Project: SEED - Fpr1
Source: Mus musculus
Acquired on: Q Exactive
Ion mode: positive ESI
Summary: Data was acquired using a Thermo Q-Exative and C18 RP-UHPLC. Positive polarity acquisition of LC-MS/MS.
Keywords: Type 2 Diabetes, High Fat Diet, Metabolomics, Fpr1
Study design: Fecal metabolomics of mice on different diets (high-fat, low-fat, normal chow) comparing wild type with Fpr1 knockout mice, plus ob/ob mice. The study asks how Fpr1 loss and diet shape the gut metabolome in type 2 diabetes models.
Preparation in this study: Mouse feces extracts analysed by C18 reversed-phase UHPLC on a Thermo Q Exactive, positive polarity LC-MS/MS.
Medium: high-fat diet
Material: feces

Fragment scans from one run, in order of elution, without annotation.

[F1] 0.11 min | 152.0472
peak_mz | INTENSITY [%]
58.066 | 21
59.073 | 34
70.942 | 8
84.960 | 5
100.024 | 10
111.968 | 19
113.964 | 4
128.019 | 13
129.979 | 9
152.047 | 100

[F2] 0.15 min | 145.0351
peak_mz | INTENSITY [%]
84.960 | 100
102.970 | 20
120.981 | 8
121.966 | 11
122.019 | 51

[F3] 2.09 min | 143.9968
peak_mz | INTENSITY [%]
56.965 | 5
70.013 | 4
79.018 | 28
84.960 | 100
88.023 | 15
102.970 | 20
120.024 | 9
120.981 | 7
121.966 | 5
122.019 | 26

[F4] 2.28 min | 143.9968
peak_mz | INTENSITY [%]
56.965 | 7
70.013 | 10
79.018 | 56
84.960 | 100
88.023 | 28
102.970 | 22
120.024 | 11
120.981 | 9
121.966 | 7
122.019 | 31

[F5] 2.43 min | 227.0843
peak_mz | INTENSITY [%]
67.055 | 9
127.012 | 94
128.016 | 14
165.028 | 11
181.059 | 58
182.063 | 16
191.043 | 9
208.070 | 8
209.054 | 100
210.058 | 34

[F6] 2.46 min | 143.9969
peak_mz | INTENSITY [%]
56.965 | 8
70.013 | 12
79.018 | 73
84.960 | 100
88.023 | 37
102.970 | 20
120.024 | 11
120.981 | 8
121.966 | 9
122.019 | 33

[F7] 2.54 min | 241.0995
peak_mz | INTENSITY [%]
127.012 | 100
128.016 | 13
165.028 | 16
181.059 | 63
182.063 | 14
209.054 | 61
210.058 | 16
222.086 | 64
223.089 | 19
241.100 | 32

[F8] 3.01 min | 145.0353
peak_mz | INTENSITY [%]
81.014 | 10
84.960 | 48
90.020 | 6
97.008 | 7
102.970 | 10
121.966 | 28
122.019 | 100

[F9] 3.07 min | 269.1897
peak_mz | INTENSITY [%]
86.097 | 21
118.996 | 17
120.080 | 18
125.051 | 16
143.184 | 17
161.096 | 21
251.180 | 30
269.191 | 100

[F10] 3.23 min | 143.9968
peak_mz | INTENSITY [%]
56.965 | 9
70.013 | 17
79.018 | 100
84.960 | 42
88.023 | 50
102.970 | 9
120.024 | 5
121.966 | 9
122.019 | 20

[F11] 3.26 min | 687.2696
peak_mz | INTENSITY [%]
70.065 | 9
343.165 | 100
344.169 | 12
438.203 | 7
440.250 | 7
450.205 | 6
464.219 | 15
465.227 | 6
466.233 | 16
589.302 | 18

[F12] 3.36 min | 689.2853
peak_mz | INTENSITY [%]
285.160 | 5
343.166 | 56
344.173 | 100
345.176 | 10
466.233 | 4
469.257 | 5
565.304 | 6
591.320 | 8
689.286 | 7

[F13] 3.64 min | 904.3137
peak_mz | INTENSITY [%]
156.011 | 14
156.077 | 16
311.080 | 100
312.082 | 5

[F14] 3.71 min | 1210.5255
peak_mz | INTENSITY [%]
126.022 | 45
209.132 | 19
319.242 | 28
337.252 | 57
338.256 | 25
462.267 | 100
463.270 | 55
464.267 | 20
480.277 | 26
498.288 | 20

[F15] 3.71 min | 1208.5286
peak_mz | INTENSITY [%]
126.022 | 27
208.064 | 11
209.132 | 11
227.143 | 12
319.242 | 24
337.252 | 46
462.267 | 100
463.270 | 13
480.277 | 27
498.288 | 17

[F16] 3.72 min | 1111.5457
peak_mz | INTENSITY [%]
126.022 | 34
208.064 | 13
209.132 | 13
227.143 | 11
319.241 | 19
337.252 | 48
462.267 | 100
463.270 | 13
480.278 | 29
498.289 | 10

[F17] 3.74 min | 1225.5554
peak_mz | INTENSITY [%]
126.022 | 22
209.132 | 15
213.164 | 5
227.143 | 13
319.242 | 23
337.252 | 42
462.267 | 100
463.269 | 14
480.278 | 20
498.286 | 17

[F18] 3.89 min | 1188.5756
peak_mz | INTENSITY [%]
343.165 | 100
344.172 | 91
345.173 | 11
468.250 | 9
469.256 | 5
591.318 | 15
592.320 | 12
593.332 | 42
594.334 | 5

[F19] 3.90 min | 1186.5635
peak_mz | INTENSITY [%]
343.165 | 100
344.170 | 15
466.233 | 5
591.318 | 32
592.321 | 5

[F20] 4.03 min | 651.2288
peak_mz | INTENSITY [%]
518.222 | 7
536.235 | 100
537.238 | 21
554.243 | 12

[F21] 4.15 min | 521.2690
peak_mz | INTENSITY [%]
107.086 | 5
109.102 | 6
121.101 | 4
123.079 | 5
148.004 | 100
221.111 | 30
228.822 | 4
395.258 | 9
486.261 | 8
521.266 | 65

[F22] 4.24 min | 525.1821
peak_mz | INTENSITY [%]
184.073 | 5
187.149 | 5
213.165 | 5
349.413 | 4
402.483 | 5
409.203 | 7
427.216 | 79
445.227 | 100
446.230 | 10
525.182 | 22

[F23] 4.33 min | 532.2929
peak_mz | INTENSITY [%]
142.939 | 100
337.253 | 8
413.267 | 4
415.323 | 9
417.238 | 36
435.249 | 10
462.269 | 8

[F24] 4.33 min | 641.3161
peak_mz | INTENSITY [%]
124.076 | 18
162.091 | 16
180.102 | 100
206.081 | 21
208.097 | 19
280.118 | 17
301.154 | 14
303.169 | 33
308.111 | 26
398.208 | 18

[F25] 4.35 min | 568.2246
peak_mz | INTENSITY [%]
393.210 | 30
411.220 | 76
429.231 | 53
447.242 | 49
469.293 | 20
487.303 | 34
488.306 | 16
509.188 | 17
527.198 | 100
545.209 | 19

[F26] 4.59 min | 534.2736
peak_mz | INTENSITY [%]
126.022 | 16
140.068 | 18
337.252 | 14
429.231 | 36
447.242 | 95
462.267 | 24
463.273 | 18
465.252 | 100
493.249 | 19
511.258 | 53

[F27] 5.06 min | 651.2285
peak_mz | INTENSITY [%]
140.068 | 35
460.816 | 7
536.236 | 100
537.239 | 12
590.144 | 6

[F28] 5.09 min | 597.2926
peak_mz | INTENSITY [%]
124.076 | 7
126.022 | 15
180.102 | 100
181.105 | 50
182.108 | 7
303.170 | 17
304.173 | 19
337.253 | 7
462.266 | 7
464.283 | 21

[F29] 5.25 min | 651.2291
peak_mz | INTENSITY [%]
140.068 | 39
323.133 | 7
518.224 | 8
536.237 | 100
537.239 | 12

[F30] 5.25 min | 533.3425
peak_mz | INTENSITY [%]
54.032 | 3
85.029 | 6
126.022 | 8
200.846 | 4
209.133 | 6
227.143 | 6
337.252 | 16
418.935 | 4
462.268 | 27
533.344 | 100

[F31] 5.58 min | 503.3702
peak_mz | INTENSITY [%]
133.100 | 4
148.004 | 21
160.962 | 4
361.426 | 5
503.374 | 100

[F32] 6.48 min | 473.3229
peak_mz | INTENSITY [%]
74.097 | 13
95.085 | 2
473.324 | 100

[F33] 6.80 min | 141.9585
peak_mz | INTENSITY [%]
56.965 | 9
70.013 | 15
79.018 | 100
88.023 | 46

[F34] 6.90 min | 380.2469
peak_mz | INTENSITY [%]
80.948 | 11
89.060 | 8
195.122 | 7
321.210 | 45
339.221 | 100
340.222 | 13
357.231 | 59
358.234 | 4
362.235 | 4
380.246 | 6

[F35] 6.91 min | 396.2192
peak_mz | INTENSITY [%]
335.166 | 23
337.182 | 100
338.187 | 5
355.193 | 49

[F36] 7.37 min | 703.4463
peak_mz | INTENSITY [%]
70.065 | 75
226.952 | 11
229.155 | 100

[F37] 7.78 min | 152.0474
peak_mz | INTENSITY [%]
87.004 | 18
88.004 | 100
89.002 | 19
97.010 | 48
98.007 | 10
100.014 | 18
111.020 | 23
115.964 | 21
133.975 | 12
152.047 | 28

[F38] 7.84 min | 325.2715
peak_mz | INTENSITY [%]
80.948 | 30
87.044 | 5
90.977 | 5
107.967 | 9
216.854 | 5
217.833 | 5
325.271 | 100

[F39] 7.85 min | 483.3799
peak_mz | INTENSITY [%]
64.978 | 10
80.948 | 11
89.060 | 9
90.977 | 22
201.069 | 6
226.917 | 6
250.288 | 6
256.286 | 6
317.801 | 6
483.386 | 100

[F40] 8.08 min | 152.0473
peak_mz | INTENSITY [%]
88.004 | 100
89.002 | 23
97.010 | 58
98.007 | 11
100.014 | 17
111.020 | 20
115.964 | 21
133.975 | 13
138.980 | 11
152.047 | 11

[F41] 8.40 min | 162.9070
peak_mz | INTENSITY [%]
90.977 | 20
92.863 | 16
105.034 | 100
113.964 | 26
116.070 | 21

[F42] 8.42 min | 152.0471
peak_mz | INTENSITY [%]
87.004 | 10
88.004 | 100
89.002 | 24
97.010 | 56
98.007 | 12
100.014 | 20
111.020 | 26
115.964 | 20
133.975 | 11
138.980 | 10

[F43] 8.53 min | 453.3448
peak_mz | INTENSITY [%]
80.948 | 26
89.060 | 10
90.977 | 20
184.889 | 7
251.275 | 4
453.345 | 100

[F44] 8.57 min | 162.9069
peak_mz | INTENSITY [%]
90.977 | 52
105.033 | 100
107.914 | 20

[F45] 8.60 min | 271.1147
peak_mz | INTENSITY [%]
90.976 | 5
100.065 | 5
135.003 | 7
147.081 | 5
162.998 | 6
182.894 | 5
184.889 | 60
185.889 | 9
207.877 | 5
271.115 | 100

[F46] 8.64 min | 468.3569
peak_mz | INTENSITY [%]
54.918 | 5
64.978 | 6
80.948 | 14
89.060 | 9
90.977 | 8
112.905 | 7
184.889 | 30
245.184 | 6
397.980 | 6
468.357 | 100

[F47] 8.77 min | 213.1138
peak_mz | INTENSITY [%]
88.076 | 13
126.059 | 2
131.930 | 11
142.964 | 2
145.043 | 4
149.941 | 22
172.957 | 3
195.133 | 3
213.113 | 100

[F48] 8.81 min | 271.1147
peak_mz | INTENSITY [%]
90.976 | 4
124.087 | 4
135.003 | 8
161.914 | 4
184.889 | 59
185.889 | 15
230.140 | 4
243.244 | 4
255.236 | 4
271.115 | 100

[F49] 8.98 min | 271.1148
peak_mz | INTENSITY [%]
52.034 | 3
75.077 | 3
135.003 | 13
162.998 | 4
184.889 | 56
185.890 | 13
225.111 | 5
230.140 | 6
271.115 | 100

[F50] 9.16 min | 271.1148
peak_mz | INTENSITY [%]
78.019 | 3
122.869 | 3
124.086 | 5
135.003 | 13
184.889 | 46
189.114 | 3
203.064 | 3
225.110 | 4
230.139 | 3
271.115 | 100

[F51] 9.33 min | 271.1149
peak_mz | INTENSITY [%]
71.911 | 3
93.890 | 4
124.087 | 5
135.002 | 22
162.998 | 8
184.889 | 41
262.216 | 4
268.808 | 5
271.115 | 100

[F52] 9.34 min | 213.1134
peak_mz | INTENSITY [%]
88.076 | 5
103.087 | 2
118.969 | 2
130.086 | 3
145.042 | 4
193.870 | 2
213.113 | 100

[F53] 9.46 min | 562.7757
peak_mz | INTENSITY [%]
90.977 | 100
97.099 | 4
107.967 | 5
158.964 | 69
180.817 | 5
202.760 | 5
226.952 | 27
311.760 | 5
513.278 | 5
